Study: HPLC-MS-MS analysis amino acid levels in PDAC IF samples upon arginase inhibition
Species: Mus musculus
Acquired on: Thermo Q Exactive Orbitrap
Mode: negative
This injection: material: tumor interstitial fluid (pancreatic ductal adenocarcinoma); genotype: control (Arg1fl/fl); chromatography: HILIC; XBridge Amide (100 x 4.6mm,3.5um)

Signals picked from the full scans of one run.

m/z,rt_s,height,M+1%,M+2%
275.2015,230,2.4e5,-,-
171.1028,230,1.4e5,-,-
178.8434,230,8.8e4,-,-
149.0608,230,8.3e4,-,-
347.2594,232,5.2e5,24,-
351.1950,232,2.6e5,-,-
383.2368,232,1.4e5,-,-
291.2091,232,1.3e5,-,-
313.2388,232,1.2e5,-,-
202.0181,232,7.5e4,-,-
235.1707,232,6.8e4,-,-
277.0073,232,6.4e4,-,-
239.2016,233,5.5e5,16,-
225.0621,233,4.3e5,-,-
345.2437,233,2.9e5,21,-
379.2058,233,2.2e5,-,-
325.2746,233,2.1e5,-,-
307.2049,233,1.9e5,-,-
269.0457,233,1.8e5,-,-
489.2129,233,1.4e5,-,-
162.0561,233,1.4e5,-,-
132.9002,233,1.2e5,-,-
309.2030,233,9.8e4,-,-
301.2388,233,9.5e4,-,-
357.2205,233,8.9e4,-,-
461.1818,233,8.6e4,-,-
323.1635,233,8.0e4,-,-
121.9996,233,7.8e4,-,-
167.0379,233,7.1e4,-,-
323.2591,235,3.0e5,20,-
247.1702,235,3.0e5,21,-
138.0197,235,2.6e5,-,-
241.0390,235,2.1e5,-,-
444.1623,235,1.8e5,-,-
299.0260,235,1.8e5,-,-
248.9736,235,1.5e5,-,-
190.8840,235,1.2e5,-,-
192.8836,235,1.2e5,-,-
166.0406,235,8.4e4,-,-
407.0074,235,7.4e4,-,-
136.0404,235,7.4e4,-,-
285.1710,235,4.8e4,-,-
157.9010,236,5.7e5,-,-
213.1861,236,3.8e5,-,-
178.8805,236,1.5e5,-,-
237.1858,236,1.0e5,-,-
417.2048,236,7.1e4,-,-
287.1502,236,6.8e4,-,-
124.0016,236,5.9e4,-,-
144.0912,236,5.7e4,-,-
317.2129,238,2.4e5,28,-
430.0138,238,1.9e5,-,-
431.0514,238,1.1e5,-,-
145.0431,238,7.5e4,-,-
169.0871,238,4.5e4,-,-
319.1769,238,3.7e4,-,-
299.2594,239,6.0e5,23,-
144.0503,239,1.8e5,-,-
211.1704,239,1.5e5,-,-
155.0714,239,1.2e5,-,-
307.2278,239,1.1e5,-,-
344.1542,239,9.8e4,-,-
447.3486,239,7.6e4,-,-
99.0451,239,6.5e4,-,-
150.0020,239,5.6e4,-,-
144.2270,239,5.6e4,-,-
60.0198,239,5.0e4,-,-
165.0558,239,4.7e4,-,-
283.2282,239,4.6e4,-,-
293.2122,241,6.5e5,22,-
151.0402,241,3.5e5,8,-
169.8775,241,2.9e5,-,-
219.1059,241,1.2e5,-,-
128.0530,241,1.1e5,-,-
136.0166,241,3.9e4,-,-
285.2438,241,3.6e4,-,-
188.0024,242,5.9e5,6,-
221.1548,242,4.4e5,12,-
339.1452,242,2.9e5,22,-
237.1497,242,2.6e5,17,-
405.2288,242,1.7e5,23,-
177.1650,242,1.0e5,-,-
245.1396,242,9.0e4,-,-
445.3326,242,7.7e4,-,-
253.1809,242,7.1e4,-,-
473.3639,242,6.7e4,-,-
315.1005,242,4.3e4,-,-
292.1999,242,4.0e4,-,-
159.9393,242,2.6e4,-,-
114.9363,244,6.4e5,-,-
305.1607,244,4.6e5,15,-
167.8777,244,3.4e5,-,-
331.2048,244,1.6e5,27,30
171.8745,244,9.2e4,-,-
209.1548,244,8.4e4,-,-
449.3641,244,5.6e4,-,-
443.3171,244,2.7e4,-,-
393.2050,244,2.2e4,-,-
376.9967,245,3.4e5,11,28
169.8776,245,2.7e5,-,-
265.1444,245,1.3e5,-,-
185.1548,245,1.2e5,-,-
455.0130,245,8.0e4,-,-
281.1160,245,7.6e4,-,-
193.0907,245,7.2e4,-,-
146.0249,245,6.3e4,-,-
137.0609,245,2.2e4,-,-
132.0568,247,2.6e5,-,-
417.1560,247,1.5e5,28,-
281.2124,247,1.3e5,-,-
335.2233,247,1.1e5,-,-
303.1733,247,8.5e4,-,-
359.2234,247,6.7e4,-,-
419.3158,247,5.7e4,-,-
477.1770,247,5.5e4,-,-
404.0159,247,4.7e4,-,-
185.0821,247,4.4e4,-,-
219.1391,247,3.4e4,-,-
421.3328,247,2.5e4,-,-
150.0562,247,2.4e4,-,-
123.0564,247,2.3e4,-,-
175.1494,247,2.2e4,-,-
116.9072,248,5.9e5,-,-
118.9042,248,4.9e5,-,-
68.9958,248,1.7e5,-,-
164.8911,248,1.2e5,-,-
453.1324,248,9.6e4,23,30
315.1733,248,8.2e4,-,-
291.1452,248,6.6e4,-,-
257.1760,248,5.0e4,-,-
120.0166,248,3.0e4,-,-
236.9712,248,2.0e4,-,-
173.9868,250,4.1e4,-,-
377.1745,250,3.7e4,-,-
112.9816,250,2.2e4,-,-
157.8721,251,4.6e5,-,-
162.8941,251,4.3e5,-,-
447.1346,251,4.1e5,18,-
160.8970,251,4.0e5,-,-
361.2388,251,2.0e5,21,-
120.9012,251,1.5e5,-,-
118.0412,251,1.1e5,-,-
483.3701,251,1.0e5,-,-
159.8696,251,9.7e4,-,-
339.1583,251,9.0e4,-,-
323.1842,251,9.0e4,-,-
337.2385,251,7.6e4,-,-
217.0171,251,6.5e4,-,-
253.0507,251,6.5e4,-,-
379.2159,251,6.1e4,-,-
337.1688,251,5.4e4,-,-
313.1811,251,4.1e4,-,-
126.8993,251,4.0e4,-,-
197.0932,251,3.6e4,-,-
150.9024,251,3.1e4,-,-
393.3009,251,2.8e4,-,-
317.1705,251,2.7e4,-,-
299.0057,251,2.6e4,-,-
122.0725,251,2.5e4,-,-
89.0473,251,2.5e4,-,-
207.0122,253,3.4e5,11,-
277.1577,253,2.6e5,14,33
293.1758,253,2.2e5,22,-
481.3541,253,1.8e5,-,-
209.1184,253,1.2e5,-,-
468.9324,253,9.9e4,-,-
239.1754,253,7.0e4,-,-
126.9092,253,6.3e4,-,-
141.0112,253,5.2e4,-,-
266.1844,253,3.7e4,-,-
196.9944,253,2.4e4,-,-
183.1392,254,1.4e5,-,-
165.1287,254,4.2e4,-,-
154.0512,254,2.4e4,-,-
247.8098,256,4.9e5,-,-
193.1235,256,4.3e5,12,-
275.1419,256,4.3e5,10,30
178.8806,256,4.2e5,-,-
163.1130,256,3.0e5,11,-
249.8080,256,2.2e5,-,-
318.7376,256,1.9e5,-,-
279.1240,256,1.8e5,-,-
479.3382,256,1.8e5,-,-
180.8791,256,1.6e5,-,-
337.1425,256,1.5e5,-,-
321.1684,256,1.2e5,-,-
149.1336,256,1.1e5,-,-
244.8067,256,1.0e5,-,-
167.8368,256,8.2e4,-,-
377.2003,256,7.4e4,-,-
449.1510,256,7.1e4,-,-
335.1534,256,6.6e4,-,-
141.0116,256,6.5e4,-,-
207.1026,256,6.1e4,-,-
263.1654,256,5.7e4,-,-
283.1087,256,5.3e4,-,-
341.2701,256,4.6e4,-,-
297.1242,256,3.7e4,-,-
94.0299,256,1.9e4,-,-
215.8377,257,4.8e5,-,-
